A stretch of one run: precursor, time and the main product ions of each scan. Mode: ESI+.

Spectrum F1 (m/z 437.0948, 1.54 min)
113.0572  60, 131.0779  59, 137.0264  67, 139.0572  55, 171.0824  81, 186.0871  116, 196.1116  61, 214.1175  75, 224.0461  68, 226.0247  80, 229.1466  57, 230.0400  999, 231.0411  290, 231.1625  56, 257.0384  54, 266.0019  68, 272.0548  68, 290.1042  69, 300.0794  58, 379.8169  55

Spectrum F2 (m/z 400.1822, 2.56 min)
102.0569  61, 152.0537  173, 153.0601  110, 162.9840  60, 164.0535  169, 170.0810  60, 176.1036  62, 185.1618  88, 188.0648  66, 197.9575  65, 202.0583  63, 209.0852  63, 213.1228  89, 220.1157  126, 234.0920  62, 238.1272  999, 239.1350  160, 242.0505  84, 243.9675  63, 288.0798  80, 297.0993  67, 398.0866  76

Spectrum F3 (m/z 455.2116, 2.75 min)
116.0665  195, 122.0597  71, 133.0749  38, 137.0777  66, 156.0755  58, 162.0295  44, 166.0514  90, 173.0524  41, 187.1016  44, 195.0730  999, 196.0810  92, 196.9953  38, 206.0800  40, 213.0257  39, 213.0803  60, 214.0871  50, 223.0688  952, 224.0736  78, 227.1001  56, 232.1404  60, 287.0860  41, 322.1331  79

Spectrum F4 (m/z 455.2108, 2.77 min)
116.0699  99, 127.0856  45, 129.1038  42, 150.0521  40, 154.0507  48, 166.0555  58, 173.0917  43, 179.0740  47, 185.0546  42, 195.0749  649, 196.0768  143, 210.0815  44, 219.0636  43, 223.0695  999, 230.1478  46, 255.1448  46, 272.1596  57, 280.1224  48, 289.0646  43, 294.1507  74, 349.1001  40, 386.1123  41

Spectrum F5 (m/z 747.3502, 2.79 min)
116.0709  45, 147.0767  81, 156.0697  39, 171.0674  49, 171.1131  53, 201.1195  77, 241.0873  30, 244.1270  999, 245.1258  107, 246.1284  54, 315.1613  29, 316.1582  53, 327.1667  38, 345.1674  89, 373.1297  29, 458.2239  38, 468.2068  56, 478.2332  30, 486.2141  150, 487.2540  37, 504.2282  41, 539.2230  28

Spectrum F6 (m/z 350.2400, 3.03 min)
107.0496  535, 117.0727  37, 119.0441  50, 120.0825  53, 121.0601  39, 128.1064  59, 149.0580  46, 155.1206  37, 162.0573  50, 178.9988  38, 181.0469  52, 182.0743  55, 185.0937  41, 185.1641  77, 188.0698  53, 201.1182  42, 206.1156  999, 207.0551  37, 207.1168  235, 211.0915  46, 227.0691  40, 228.1519  38

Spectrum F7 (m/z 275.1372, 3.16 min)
103.0550  318, 129.0385  113, 130.0662  90, 131.0469  258, 140.0463  216, 141.0160  164, 145.0634  94, 147.0443  264, 156.0835  154, 159.0430  90, 169.0127  279, 175.0386  138, 184.0361  638, 185.0223  186, 187.0389  999, 188.0453  94, 203.0322  442, 213.0186  257, 215.0316  617, 231.0308  464, 241.0085  91, 259.0244  477

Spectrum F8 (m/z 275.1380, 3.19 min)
91.0549  46, 103.0549  247, 119.0506  60, 120.0791  40, 129.0350  58, 131.0479  192, 132.0797  70, 137.0241  57, 140.0454  150, 141.0170  45, 147.0428  85, 169.0106  70, 175.0387  144, 184.0343  86, 185.0218  45, 187.0385  999, 203.0320  212, 213.0148  199, 215.0322  573, 216.0341  64, 231.0272  520, 259.0192  288

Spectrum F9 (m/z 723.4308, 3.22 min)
86.0955  57, 137.0232  46, 173.1268  61, 179.0494  42, 187.1039  48, 229.1145  49, 232.0450  41, 245.0931  44, 249.1147  45, 277.0356  83, 296.0636  42, 301.0789  54, 315.1266  44, 364.2056  44, 382.1698  44, 442.2026  50, 466.2743  44, 495.2963  999, 496.2983  201, 497.2982  118, 507.5600  53, 676.3629  43

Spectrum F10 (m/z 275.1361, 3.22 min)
103.0538  269, 117.0340  40, 119.0482  46, 124.0897  49, 131.0481  204, 133.0253  62, 137.0229  125, 139.0422  57, 147.0421  73, 157.0276  143, 175.0350  107, 185.0242  64, 187.0377  999, 188.0430  38, 193.0588  45, 203.0340  165, 213.0186  120, 215.0320  396, 216.0314  35, 231.0264  391, 241.0126  98, 259.0215  186

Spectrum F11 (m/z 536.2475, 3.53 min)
120.0793  38, 153.0564  37, 156.0789  34, 187.0084  26, 201.1192  25, 206.1185  70, 207.0622  28, 211.1401  28, 212.1251  34, 223.0258  70, 239.1335  26, 241.0351  156, 251.0894  999, 252.0932  120, 253.0989  27, 263.1343  29, 264.0721  26, 277.0320  34, 278.1155  24, 297.1159  54, 321.0994  26, 389.0797  41

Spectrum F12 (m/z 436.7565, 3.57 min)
129.1016  318, 173.1284  999, 174.1308  156, 175.0791  81, 198.1209  66, 201.1226  171, 215.1378  114, 216.1322  297, 217.1358  88, 229.1514  319, 249.1098  138, 279.1765  70, 316.1444  78, 348.1210  222, 349.1194  87, 349.1415  83, 354.1638  68, 364.1628  73, 419.1982  109, 420.2238  120, 421.2211  137, 422.2145  98

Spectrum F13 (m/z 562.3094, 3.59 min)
129.0979  68, 159.0911  68, 167.0752  190, 173.0949  75, 201.1260  104, 206.1121  98, 210.0837  81, 215.1328  86, 219.0812  60, 219.1474  103, 220.1307  68, 229.1205  66, 247.1387  60, 248.1361  87, 257.0899  131, 266.1373  999, 267.1410  79, 279.1367  61, 280.1615  62, 329.1482  69, 437.1755  61, 562.3129  562

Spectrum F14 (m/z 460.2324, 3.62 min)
123.0422  100, 134.0579  72, 137.0602  198, 165.0551  61, 171.0397  62, 177.0525  250, 180.1022  61, 183.1104  90, 187.1075  132, 200.1348  85, 206.0576  80, 211.1050  60, 221.0784  999, 222.0845  267, 273.1629  69, 279.0975  54, 311.0907  78, 312.0871  69, 334.1239  55, 383.1514  97, 401.1573  137, 402.1625  86

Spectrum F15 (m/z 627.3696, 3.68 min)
110.0708  99, 120.0814  109, 138.0581  82, 143.1150  102, 166.0843  106, 171.1132  529, 173.0911  97, 185.1650  126, 199.1756  92, 201.1209  171, 213.1230  104, 217.0831  95, 225.1611  91, 228.1321  89, 229.1532  114, 243.1305  108, 245.1099  999, 246.1118  125, 270.1770  630, 271.1863  219, 283.1418  98, 383.2541  87

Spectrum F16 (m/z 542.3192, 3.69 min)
126.0537  61, 127.0868  66, 136.0710  59, 137.0575  89, 173.0926  218, 183.0755  145, 185.1301  106, 201.0848  186, 201.1232  64, 203.0656  56, 227.1014  60, 229.1536  999, 230.1102  78, 230.1554  114, 233.0908  63, 242.1447  61, 260.1523  69, 267.0934  60, 269.1200  67, 330.1586  77, 420.2218  64, 442.3202  62

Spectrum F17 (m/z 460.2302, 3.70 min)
131.0477  44, 137.0586  259, 151.0381  35, 163.0732  119, 177.0524  73, 183.0439  48, 189.0530  51, 201.1195  37, 207.0619  45, 215.0687  100, 221.0794  468, 222.0841  70, 233.0794  146, 245.0753  51, 246.0859  162, 247.0926  147, 355.1156  42, 383.1462  195, 384.1501  47, 401.1572  999, 402.1597  235, 403.1614  37

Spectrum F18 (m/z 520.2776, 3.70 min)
100.0781  67, 107.0495  102, 118.0814  105, 188.0711  51, 193.0927  47, 201.1204  103, 206.1153  999, 207.1166  124, 211.1447  83, 215.1373  44, 220.1304  175, 229.1459  45, 231.1705  168, 235.1434  46, 251.0887  50, 259.1678  71, 277.1887  100, 288.1424  44, 406.2336  44, 425.2421  273, 426.2442  77, 520.2752  207

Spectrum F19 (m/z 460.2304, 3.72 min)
84.0805  40, 133.0639  45, 134.0564  48, 137.0585  227, 145.0256  41, 147.0411  40, 151.0365  47, 173.0906  58, 177.0522  146, 187.0741  46, 215.0681  46, 218.0900  38, 221.0776  694, 222.0838  78, 223.0829  41, 233.0782  64, 245.0929  60, 246.0881  227, 247.0925  59, 383.1496  115, 401.1540  999, 402.1559  165

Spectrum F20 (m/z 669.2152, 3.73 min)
109.0259  52, 120.0759  70, 121.0642  214, 123.0442  987, 124.0492  88, 129.0986  65, 130.0663  49, 143.1197  107, 149.0596  999, 150.0651  61, 151.0375  221, 169.0530  71, 171.1123  61, 182.0779  87, 183.1478  59, 192.1255  55, 215.1370  161, 246.0444  59, 273.0634  51, 316.1840  63, 317.1056  173, 344.1715  51

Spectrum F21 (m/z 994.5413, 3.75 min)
143.1172  80, 255.1175  63, 273.1646  58, 290.1326  67, 308.1395  73, 318.1559  60, 324.2301  68, 340.2070  61, 369.1046  59, 388.1060  64, 408.1656  59, 413.1595  94, 555.2341  62, 588.3342  63, 605.3459  64, 657.2039  66, 672.1979  59, 684.3257  61, 768.3736  999, 769.3902  490, 770.3743  76, 994.5482  411

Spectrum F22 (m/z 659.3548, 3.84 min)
147.0742  74, 159.0818  54, 175.0731  64, 203.1025  101, 215.1398  89, 228.0954  310, 229.1538  999, 230.1515  66, 245.1774  59, 246.1073  181, 261.1610  94, 268.1273  59, 286.1376  73, 305.1393  59, 315.1303  74, 325.1649  62, 333.1375  269, 376.2225  100, 395.2056  55, 429.2468  60, 657.3651  72, 659.3561  106

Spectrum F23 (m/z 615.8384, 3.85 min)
136.0824  82, 159.0780  256, 169.0920  68, 175.1005  69, 177.0526  68, 179.0738  87, 181.1009  75, 229.1518  999, 230.1575  122, 245.1063  68, 246.1057  72, 251.0989  74, 259.0899  65, 277.1096  81, 343.1348  66, 343.1688  72, 376.2118  67, 453.2371  71, 472.2934  100, 493.2892  102, 536.8093  126, 614.2398  70

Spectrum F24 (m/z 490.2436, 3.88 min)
81.0691  41, 120.0870  60, 129.1034  48, 137.0565  73, 150.1072  39, 163.0786  41, 166.0867  39, 180.0998  79, 182.0831  47, 191.1188  37, 207.1139  39, 215.1370  51, 216.1152  40, 229.1151  45, 247.1117  45, 251.0920  999, 252.0962  121, 253.0998  58, 277.0822  57, 320.1043  38, 411.1382  171, 429.1538  50

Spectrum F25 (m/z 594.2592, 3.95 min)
120.0763  106, 149.0548  78, 159.0901  69, 165.0523  62, 166.0814  96, 180.0982  171, 187.1045  96, 201.1236  63, 216.1062  59, 258.1409  94, 274.0804  136, 290.0832  113, 290.1339  143, 292.0939  999, 293.1080  90, 302.0751  118, 304.1195  101, 339.0890  65, 342.1411  62, 343.1617  616, 344.1645  75, 479.1812  61

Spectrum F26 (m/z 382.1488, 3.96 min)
93.0669  59, 107.0489  74, 120.0778  55, 121.0662  131, 123.0432  999, 124.0464  57, 131.0502  69, 136.0749  47, 139.0875  59, 140.0461  62, 149.0586  86, 156.1384  310, 175.0816  80, 180.1005  217, 181.0437  73, 183.1475  233, 187.0976  54, 188.0434  48, 202.1196  45, 221.0491  44, 318.2102  47, 380.2405  74

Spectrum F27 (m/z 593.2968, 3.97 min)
107.0485  40, 121.0651  47, 134.0664  42, 148.0715  44, 156.0773  51, 166.0827  36, 180.0985  188, 187.1433  43, 189.0954  40, 239.0835  46, 245.0558  38, 261.1603  42, 290.1293  37, 292.0923  505, 293.0872  89, 303.1685  79, 343.1614  999, 344.1685  171, 450.2002  83, 454.1559  38, 466.2217  52, 591.3139  51

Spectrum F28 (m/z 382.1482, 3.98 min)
88.0234  40, 91.0558  125, 121.0622  280, 123.0435  999, 124.0479  100, 125.0523  53, 137.0542  60, 140.0474  102, 143.0846  47, 149.0584  113, 156.1371  221, 177.0571  38, 180.1015  59, 183.1490  222, 192.0569  38, 197.0289  64, 201.1201  41, 222.0932  38, 239.0814  41, 260.1351  51, 336.2155  60, 380.2310  42

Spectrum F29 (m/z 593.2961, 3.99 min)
130.0526  70, 146.1202  85, 164.0797  63, 180.0953  195, 200.0481  97, 215.1378  99, 227.0978  59, 274.0795  64, 286.1047  95, 292.0952  570, 293.0960  202, 302.0775  117, 303.1664  75, 304.1067  72, 314.0945  83, 321.1336  69, 343.1598  999, 344.1629  228, 345.1497  67, 450.1957  85, 451.2043  105, 467.1519  60

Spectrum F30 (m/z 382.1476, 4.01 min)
93.0721  30, 103.0532  35, 120.0760  45, 121.0653  351, 122.0645  31, 123.0436  715, 134.1067  31, 149.0608  139, 155.0645  37, 156.1378  903, 157.1404  187, 179.0680  41, 180.1051  39, 183.1480  999, 184.1498  137, 189.1417  41, 197.0319  29, 231.0640  43, 238.0808  31, 301.1250  38, 310.0515  41, 326.1578  30

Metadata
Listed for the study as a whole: Homo sapiens, Bacteria
Mass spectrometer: Orbitrap Fusion
Preparation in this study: Fecal samples; TMT MS3 quantitative proteomics on Orbitrap Fusion; metabolomics by LC-MS/MS on Bruker Maxis qTOF.
Project: UC Severity Multiomics MSV000082094
MassIVE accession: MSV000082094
